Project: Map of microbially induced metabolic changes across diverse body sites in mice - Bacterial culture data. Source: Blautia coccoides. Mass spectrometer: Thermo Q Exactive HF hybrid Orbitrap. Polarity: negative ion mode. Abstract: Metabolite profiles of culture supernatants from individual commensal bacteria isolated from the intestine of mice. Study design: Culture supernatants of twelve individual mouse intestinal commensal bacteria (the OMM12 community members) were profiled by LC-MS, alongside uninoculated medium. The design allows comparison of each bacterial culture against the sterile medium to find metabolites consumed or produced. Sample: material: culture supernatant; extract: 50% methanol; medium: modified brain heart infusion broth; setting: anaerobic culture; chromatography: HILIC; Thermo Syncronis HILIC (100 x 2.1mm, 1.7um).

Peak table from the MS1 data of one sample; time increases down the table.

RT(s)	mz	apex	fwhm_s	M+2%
114	117.008	5.6e4	3	-
114	117.030	4.1e4	3	-
115	117.027	4.6e4	4	-
116	117.010	4.2e4	5	-
116	117.353	1.6e4	11	-
116	144.030	1.5e4	12	-
116	528.252	1.3e4	10	-
116	117.027	4.0e4	4	-
116	117.029	3.4e4	3	-
116	100.914	2.9e4	6	-
116	100.952	2.8e4	6	-
116	109.933	1.7e4	20	-
116	83.930	1.0e4	3	-
118	527.248	3.6e4	18	-
118	169.834	3.1e4	11	-
118	117.042	4.0e4	5	-
118	171.831	2.9e4	12	-
118	85.999	2.7e4	7	-
118	281.853	1.4e4	9	-
118	100.926	1.4e4	5	-
118	144.890	1.2e4	8	-
118	271.962	1.2e4	12	-
119	167.836	7.4e4	10	-
119	84.009	5.7e4	4	-
119	100.914	3.2e4	3	-
120	284.930	3.7e4	19	-
120	171.830	1.9e4	10	-
120	118.004	1.3e4	5	-
120	112.985	7.7e4	7	-
120	100.952	2.7e4	4	-
120	146.927	1.7e4	5	-
120	115.943	1.7e4	7	-
120	215.001	1.1e4	80	-
122	116.996	3.6e4	3	-
122	153.868	5.4e4	15	-
122	83.025	4.4e4	8	-
123	234.819	6.1e4	54	-
123	144.066	4.7e4	18	-
123	224.016	1.6e4	17	-
123	75.008	1.3e4	11	-
